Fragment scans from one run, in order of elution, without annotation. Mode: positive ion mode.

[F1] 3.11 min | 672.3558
{"peak_list": [[198.084, 4.6], [201.123, 53.2], [202.125, 5.2], [216.098, 8.6], [229.119, 19.5], [229.154, 100.0], [230.158, 10.1], [309.145, 9.7], [312.155, 12.5], [326.174, 5.1], [330.165, 12.8], [343.196, 5.6], [426.198, 11.2], [444.210, 6.2]]}

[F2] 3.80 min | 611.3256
{"peak_list": [[86.098, 6.7], [89.059, 7.5], [133.084, 7.3], [148.045, 5.0], [235.112, 7.4], [341.149, 5.1], [405.160, 5.2], [608.320, 11.3], [608.820, 14.7], [609.322, 11.0], [611.325, 100.0]]}

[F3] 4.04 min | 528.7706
{"peak_list": [[120.080, 3.5], [128.069, 3.4], [145.049, 3.6], [147.093, 2.7], [161.135, 6.0], [255.205, 2.7], [457.207, 6.4], [457.707, 8.6], [458.207, 4.0], [462.745, 3.1], [519.768, 13.9], [520.261, 4.0], [528.769, 100.0]]}

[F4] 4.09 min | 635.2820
{"peak_list": [[343.165, 53.1], [344.164, 11.8], [345.155, 8.9], [365.143, 13.9], [387.129, 100.0], [388.133, 23.8], [389.143, 16.3], [468.225, 17.7], [490.230, 9.6], [512.213, 52.6], [513.216, 17.6], [591.315, 21.3], [613.299, 15.2], [635.280, 65.7]]}

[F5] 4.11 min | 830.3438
{"peak_list": [[124.075, 6.0], [180.102, 100.0], [181.105, 10.9], [301.156, 3.5], [303.170, 79.7], [304.173, 15.2], [391.094, 3.6], [403.096, 17.6], [404.102, 3.8], [528.180, 12.1], [529.183, 4.7]]}

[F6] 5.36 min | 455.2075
{"peak_list": [[178.077, 15.6], [179.084, 24.5], [206.083, 5.9], [207.092, 100.0], [224.125, 5.6], [229.072, 7.8], [235.097, 6.8], [271.131, 12.6], [285.136, 22.2], [291.147, 6.9], [300.146, 67.4], [301.151, 16.4], [328.153, 31.7], [430.211, 8.8]]}

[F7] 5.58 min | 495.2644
{"peak_list": [[355.266, 5.5], [429.231, 12.8], [435.250, 100.0], [436.253, 17.4], [437.260, 15.0], [447.242, 11.6], [448.259, 5.1], [493.308, 7.4]]}

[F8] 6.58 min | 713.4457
{"peak_list": [[713.446, 100.0]]}

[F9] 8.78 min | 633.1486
{"peak_list": [[223.066, 1.9], [225.063, 1.7], [281.050, 2.1], [299.058, 2.0], [329.237, 1.2], [343.008, 1.3], [355.068, 3.9], [356.072, 2.6], [357.064, 4.4], [358.073, 1.7], [359.064, 1.3], [372.099, 1.7], [431.090, 1.7], [633.150, 100.0]]}

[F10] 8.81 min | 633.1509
{"peak_list": [[223.067, 3.0], [225.058, 2.3], [266.998, 1.1], [267.998, 1.9], [268.994, 1.4], [281.054, 2.1], [287.009, 1.3], [299.068, 1.5], [301.062, 1.3], [355.070, 2.5], [356.071, 2.9], [357.067, 4.4], [359.069, 1.3], [633.149, 100.0]]}

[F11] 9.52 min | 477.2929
{"peak_list": [[80.949, 7.1], [147.116, 9.3], [184.892, 8.3], [251.046, 4.8], [253.043, 100.0], [254.044, 13.7], [307.112, 10.6], [309.106, 75.6], [310.107, 19.2], [363.173, 4.6], [365.167, 28.1], [366.168, 6.8]]}

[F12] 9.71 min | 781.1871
{"peak_list": [[223.066, 1.3], [284.817, 1.0], [285.014, 1.0], [301.057, 1.0], [343.021, 1.6], [355.069, 4.2], [356.069, 3.3], [357.068, 3.7], [358.071, 1.1], [359.028, 1.1], [360.031, 1.0], [373.095, 2.2], [429.092, 1.0], [781.187, 100.0]]}

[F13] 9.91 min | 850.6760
{"peak_list": [[849.648, 1.4], [850.675, 100.0]]}

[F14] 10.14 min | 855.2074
{"peak_list": [[282.053, 4.1], [341.017, 2.7], [342.017, 2.6], [355.071, 12.1], [356.070, 10.7], [357.069, 7.1], [359.029, 2.4], [360.033, 2.6], [371.102, 2.6], [372.103, 3.1], [429.088, 2.9], [430.086, 2.8], [851.677, 3.3], [855.206, 100.0]]}

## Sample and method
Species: Homo sapiens
Mass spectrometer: maXis
Preparation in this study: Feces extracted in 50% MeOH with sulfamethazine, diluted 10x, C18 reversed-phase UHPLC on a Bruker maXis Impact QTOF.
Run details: method: C18 RP-UHPLC, Bruker maXis Impact; material: feces; clinical group: HIV infection with opioid and methamphetamine addiction; extract: 50% methanol
Title: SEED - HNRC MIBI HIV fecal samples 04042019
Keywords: CMI, SEED, HIV, fecal, Human
Accession: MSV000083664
